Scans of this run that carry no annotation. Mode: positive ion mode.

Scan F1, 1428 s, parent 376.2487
20-100%	292.208, 293.189, 302.188, 358.230, 358.314

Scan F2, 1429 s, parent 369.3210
20-100%	62.060, 71.085, 85.101, 95.084, 353.345
0-20%	63.069, 69.069, 81.072, 83.084, 97.100, 99.120, 109.101, 123.118, 125.129, 137.129, 352.354, 354.337

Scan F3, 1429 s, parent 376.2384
20-100%	126.062, 209.126, 210.123, 292.195, 293.184, 302.189, 303.181

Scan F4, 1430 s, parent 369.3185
20-100%	62.060, 71.085
0-20%	81.069, 83.088, 85.101, 86.108, 95.084, 96.089, 97.098, 99.123, 109.098, 111.112, 352.359, 353.339, 354.405

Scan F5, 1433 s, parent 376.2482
20-100%	218.118, 218.168, 275.167, 292.200, 293.192, 302.192, 303.195

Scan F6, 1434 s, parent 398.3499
20-100%	338.339, 339.348
0-20%	62.058, 67.055, 71.084, 81.072, 85.110, 86.060, 87.052, 95.086, 104.071

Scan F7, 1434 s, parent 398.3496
20-100%	338.344, 339.343
0-20%	62.060, 81.067, 83.059, 86.061, 87.044, 99.135, 104.071, 109.101, 110.115, 119.086, 147.126, 161.134, 355.298, 356.352, 356.405, 357.395

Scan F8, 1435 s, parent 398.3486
20-100%	338.340, 339.343
0-20%	62.061, 69.069, 71.083, 85.103, 86.060, 87.043, 104.071, 340.388, 356.355

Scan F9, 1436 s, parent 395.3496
20-100%	338.340, 376.254, 377.261
0-20%	62.059, 81.067, 87.044, 95.086, 104.068, 109.099, 135.115, 145.100, 147.113, 159.116, 161.129, 293.181, 299.834, 356.346, 378.278

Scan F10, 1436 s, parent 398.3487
20-100%	338.339, 339.341
0-20%	62.060, 86.060, 87.045, 95.085, 104.071, 105.074, 340.359, 356.349

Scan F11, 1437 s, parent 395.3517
20-100%	338.339, 376.260, 377.261
0-20%	86.058, 87.042, 93.066, 95.085, 104.075, 107.084, 111.119, 121.103, 133.099, 145.100, 147.116, 159.115, 241.201, 356.355, 378.268

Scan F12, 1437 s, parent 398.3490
20-100%	338.339, 339.344
0-20%	62.060, 86.060, 87.043, 104.070, 135.114, 147.116, 340.341, 356.353, 357.371

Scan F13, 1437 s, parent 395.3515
20-100%	338.342, 376.260, 377.265
0-20%	62.060, 71.084, 81.068, 85.103, 87.045, 95.084, 97.101, 104.069, 109.101, 145.101, 147.123, 159.115, 339.317, 356.351, 378.259

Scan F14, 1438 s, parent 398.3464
20-100%	338.339, 339.346
0-20%	62.059, 71.082, 83.086, 86.060, 87.043, 104.070, 109.104, 340.340, 356.352

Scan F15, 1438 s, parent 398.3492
20-100%	338.340, 339.343
0-20%	62.061, 81.070, 85.102, 86.059, 87.044, 95.084, 104.071, 147.120, 340.342, 356.340, 357.358

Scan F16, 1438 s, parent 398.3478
20-100%	338.340, 339.343
0-20%	62.060, 86.058, 87.043, 95.083, 104.071, 109.103, 161.135, 340.339, 356.351, 356.404

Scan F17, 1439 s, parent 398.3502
20-100%	338.340, 339.343
0-20%	62.060, 71.087, 85.101, 86.061, 87.044, 95.087, 97.098, 104.070, 109.101, 135.117, 340.342, 356.355, 357.358

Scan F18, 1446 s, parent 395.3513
20-100%	376.259, 377.258
0-20%	67.047, 69.070, 81.070, 93.069, 109.097, 111.116, 123.114, 133.099, 135.112, 145.103, 146.100, 149.128, 159.118, 173.126, 227.284, 378.266

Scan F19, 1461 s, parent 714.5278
20-100%	262.249, 516.482, 534.485, 535.479, 696.544, 697.539
0-20%	95.111, 163.149, 263.251, 272.255, 312.279, 504.469, 506.499, 517.482, 518.475, 536.485, 697.632, 698.555

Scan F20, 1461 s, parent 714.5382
20-100%	262.252, 516.474, 517.484, 534.484, 535.488, 696.542, 697.534
0-20%	245.221, 263.247, 272.258, 442.311, 504.468, 505.458, 516.561, 518.493, 519.502, 534.828, 698.558

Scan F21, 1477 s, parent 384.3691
20-100%	62.060, 71.085, 367.364
0-20%	67.054, 69.070, 81.067, 82.073, 83.085, 85.101, 95.084, 95.109, 97.100, 109.106, 111.121, 366.368, 368.350

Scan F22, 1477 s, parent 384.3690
20-100%	62.060, 71.086, 95.084
0-20%	67.050, 69.069, 81.069, 83.084, 85.103, 96.090, 97.102, 99.115, 109.102, 111.116, 113.131, 123.113, 366.372, 367.361, 368.357

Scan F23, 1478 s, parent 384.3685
20-100%	62.061, 71.085, 81.070, 85.103, 95.084, 366.374, 367.358
0-20%	63.063, 67.053, 83.084, 97.101, 99.116, 109.101, 123.115, 127.147, 366.434, 367.447, 368.362

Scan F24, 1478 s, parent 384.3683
20-100%	62.060, 71.085, 367.357
0-20%	63.060, 67.055, 69.070, 81.069, 83.084, 85.101, 95.086, 97.102, 99.116, 109.107, 111.118, 123.122, 125.129, 366.367, 368.366

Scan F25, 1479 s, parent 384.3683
20-100%	62.060, 367.357
0-20%	67.055, 69.069, 71.086, 81.069, 83.084, 85.102, 86.108, 95.086, 97.101, 99.117, 109.100, 111.119, 123.113, 127.142, 366.373, 368.358

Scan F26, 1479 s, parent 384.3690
20-100%	62.060, 71.085, 367.361
0-20%	63.062, 67.053, 69.070, 72.088, 81.070, 83.085, 85.102, 95.086, 97.100, 99.117, 109.101, 111.116, 123.112, 366.372, 368.353

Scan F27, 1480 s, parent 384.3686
20-100%	62.060, 71.085, 85.102, 367.356
0-20%	63.063, 67.055, 69.069, 81.072, 83.085, 86.104, 95.087, 97.101, 99.115, 109.101, 111.114, 113.136, 366.371, 368.362

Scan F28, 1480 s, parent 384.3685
20-100%	62.060, 71.085, 367.362
0-20%	57.073, 63.063, 67.055, 72.092, 81.070, 83.084, 85.099, 95.086, 97.100, 99.117, 109.100, 111.117, 113.132, 366.368, 368.358

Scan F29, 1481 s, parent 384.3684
20-100%	62.060, 71.085, 85.100, 95.086, 367.354
0-20%	63.062, 67.054, 81.071, 83.085, 97.103, 99.115, 109.099, 111.113, 123.122, 141.162, 366.374, 368.355, 384.371

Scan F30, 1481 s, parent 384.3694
20-100%	62.059, 71.084, 367.357
0-20%	57.068, 69.068, 81.070, 83.084, 85.100, 95.085, 97.101, 99.122, 109.099, 111.118, 123.117, 137.129, 323.304, 366.368, 368.367

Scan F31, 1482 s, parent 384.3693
20-100%	62.060, 85.101, 367.360
0-20%	63.065, 67.052, 69.069, 71.086, 81.068, 83.084, 95.084, 97.101, 99.115, 109.104, 112.116, 142.161, 366.372, 368.349, 368.384

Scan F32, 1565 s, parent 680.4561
20-100%	607.395, 608.383, 663.453, 664.464
0-20%	495.253, 551.334, 552.326, 665.449

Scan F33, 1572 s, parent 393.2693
20-100%	376.258, 377.265
0-20%	292.205, 377.359, 378.253

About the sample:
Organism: Eremophila glutinosa
Mass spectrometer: micrOTOF-Q II
Study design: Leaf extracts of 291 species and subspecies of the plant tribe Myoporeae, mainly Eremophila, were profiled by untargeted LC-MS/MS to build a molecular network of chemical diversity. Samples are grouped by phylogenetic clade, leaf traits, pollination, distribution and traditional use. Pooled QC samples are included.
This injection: material: leaf extract; setting: eremean; phylogenetic clade: h12
Data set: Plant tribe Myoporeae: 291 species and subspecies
